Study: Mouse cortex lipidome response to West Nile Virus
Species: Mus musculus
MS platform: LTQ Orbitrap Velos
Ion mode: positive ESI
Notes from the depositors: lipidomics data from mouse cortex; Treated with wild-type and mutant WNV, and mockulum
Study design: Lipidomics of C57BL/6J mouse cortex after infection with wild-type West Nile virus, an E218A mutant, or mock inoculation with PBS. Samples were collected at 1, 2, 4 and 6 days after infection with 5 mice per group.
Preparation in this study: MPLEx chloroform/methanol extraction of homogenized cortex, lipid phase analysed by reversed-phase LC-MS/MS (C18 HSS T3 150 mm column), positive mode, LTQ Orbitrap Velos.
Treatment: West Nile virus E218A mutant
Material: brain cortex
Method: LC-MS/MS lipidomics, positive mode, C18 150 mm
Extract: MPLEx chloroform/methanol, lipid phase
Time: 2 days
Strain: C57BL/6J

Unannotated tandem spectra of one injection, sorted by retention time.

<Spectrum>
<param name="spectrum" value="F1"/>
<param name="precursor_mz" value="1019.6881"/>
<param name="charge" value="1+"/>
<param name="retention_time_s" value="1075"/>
<mz_array>184.0730 104.1069 185.0768 186.0774 124.9996 105.1102</mz_array>
<intensity_array>100 19 17 5 5 3</intensity_array>
</Spectrum>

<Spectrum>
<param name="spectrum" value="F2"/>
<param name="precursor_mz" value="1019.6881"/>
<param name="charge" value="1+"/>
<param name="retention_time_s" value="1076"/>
<mz_array>523.3486 497.3333 496.3268 522.3561 626.4304 625.4360 524.3834 498.3379 627.4620 479.3565 478.3237 505.4272 504.3573 510.4164 511.3576 680.4198 537.4689 679.4645 536.3749 959.6439</mz_array>
<intensity_array>100 86 84 79 51 28 20 17 14 13 13 10 8 8 7 6 5 5 5 4</intensity_array>
</Spectrum>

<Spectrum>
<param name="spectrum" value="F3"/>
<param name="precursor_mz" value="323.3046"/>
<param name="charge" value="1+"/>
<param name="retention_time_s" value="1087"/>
<mz_array>305.3301 278.2314 268.1821 265.2399 267.1761 249.1607 191.1392 266.0902 264.2472 153.0501 291.2838 209.1044 217.2238 308.0230 252.1347 98.9518 182.1188 253.1235 147.0975 263.2114 269.1351 235.1249</mz_array>
<intensity_array>100 74 27 19 16 16 12 12 12 10 9 8 8 7 6 6 5 4 4 4 3 3</intensity_array>
</Spectrum>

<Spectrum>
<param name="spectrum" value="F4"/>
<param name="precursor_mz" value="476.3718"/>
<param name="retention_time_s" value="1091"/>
<mz_array>417.2773 333.1970 459.2869 415.1491 433.1436 347.1949 319.2133 458.2687 121.0861 413.2860 305.2041 199.0726 418.2881 191.1609 135.0979 420.2083 205.1912 177.1279 361.2824 149.1263 163.1299 297.2639</mz_array>
<intensity_array>100 86 64 35 30 28 27 26 23 21 20 19 18 17 16 16 15 15 14 14 14 13</intensity_array>
</Spectrum>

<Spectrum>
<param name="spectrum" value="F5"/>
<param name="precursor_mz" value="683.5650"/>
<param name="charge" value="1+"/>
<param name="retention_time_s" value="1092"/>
<mz_array>294.2742 625.4741 280.2173 607.4506 354.2948 198.0502 633.4168 386.2912 296.2405 256.1882 172.1113 228.1331 269.1552 210.1311 665.4278 276.2330 230.1413 212.1650 292.1597 202.0094 589.5794 263.2238</mz_array>
<intensity_array>100 88 64 49 45 44 29 27 27 24 22 22 20 19 19 19 17 15 15 15 15 12</intensity_array>
</Spectrum>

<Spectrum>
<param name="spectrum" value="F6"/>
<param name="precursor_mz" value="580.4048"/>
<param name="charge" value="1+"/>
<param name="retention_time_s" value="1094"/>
<mz_array>183.9852 550.1266 571.5707 562.4835 522.3616 439.3281 477.2754 563.5299 549.0591 551.1725 535.3791 434.1367</mz_array>
<intensity_array>100 29 22 17 15 15 10 6 5 4 4 4</intensity_array>
</Spectrum>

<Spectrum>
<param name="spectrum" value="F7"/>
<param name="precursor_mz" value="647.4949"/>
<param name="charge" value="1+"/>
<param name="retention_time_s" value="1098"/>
<mz_array>350.1571 647.4902 320.2765 318.1751 280.0566 250.0461 547.3846 233.0772 220.0183 379.2357 194.0353 352.2732 491.3977 629.3948 393.3137 476.4020 477.2197 333.2695 589.4573 571.5215 630.4513 334.2411</mz_array>
<intensity_array>100 87 41 32 24 22 19 17 13 13 11 11 10 8 8 7 7 6 6 5 4 4</intensity_array>
</Spectrum>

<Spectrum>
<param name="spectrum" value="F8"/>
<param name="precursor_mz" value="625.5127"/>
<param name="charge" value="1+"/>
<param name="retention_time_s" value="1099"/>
<mz_array>184.0730 185.0767 128.9536 507.4155 607.5020 484.3319 265.1531 486.0672 180.1968 286.0081 125.0007</mz_array>
<intensity_array>100 19 11 5 5 4 4 3 3 3 3</intensity_array>
</Spectrum>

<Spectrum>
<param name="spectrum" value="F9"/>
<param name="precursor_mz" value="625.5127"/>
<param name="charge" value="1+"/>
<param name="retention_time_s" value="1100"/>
<mz_array>607.3788 184.0758 445.3636 444.2899 443.4222 484.3811 339.3755 608.2272 522.1592 185.1099 295.3052 565.5154 569.5302 440.4246 540.3209 381.1489 465.4884 467.4473 590.6387 537.3445 527.4184 508.3445</mz_array>
<intensity_array>100 82 45 42 36 33 23 21 20 15 8 8 8 8 8 7 7 7 7 7 6 6</intensity_array>
</Spectrum>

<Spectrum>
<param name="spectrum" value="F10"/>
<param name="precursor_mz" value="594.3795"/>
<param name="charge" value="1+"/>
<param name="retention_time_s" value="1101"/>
<mz_array>183.9721 535.2880 576.4252 536.4305 539.1414 453.3229 577.2711 575.5833 364.3816 549.3406 534.1553</mz_array>
<intensity_array>100 97 12 10 9 6 4 4 3 3 3</intensity_array>
</Spectrum>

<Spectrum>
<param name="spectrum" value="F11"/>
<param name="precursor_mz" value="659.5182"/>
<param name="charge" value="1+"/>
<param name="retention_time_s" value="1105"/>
<mz_array>642.5154 641.3994 598.2603 460.3101 599.2665 601.4863 617.5125 519.3788 188.0391 603.2563 518.4106 172.0815 616.2043 459.3147 498.3424 574.2125 425.4028 265.3185 300.2375 627.3854 539.3111 547.7050</mz_array>
<intensity_array>100 47 41 36 23 18 18 15 14 14 13 13 13 12 12 11 10 9 9 9 8 8</intensity_array>
</Spectrum>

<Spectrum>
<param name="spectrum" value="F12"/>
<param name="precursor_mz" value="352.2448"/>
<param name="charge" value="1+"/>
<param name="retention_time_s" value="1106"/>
<mz_array>194.0354 210.0900 335.3468 165.1500 306.3573 193.0292 317.3141 238.1760 239.1266 195.1663 278.2583 166.2048 183.1892 207.1890 282.1855 310.2785 164.1063 152.1135 197.1736</mz_array>
<intensity_array>100 80 77 55 46 40 15 13 10 9 9 7 7 5 5 5 5 4 4</intensity_array>
</Spectrum>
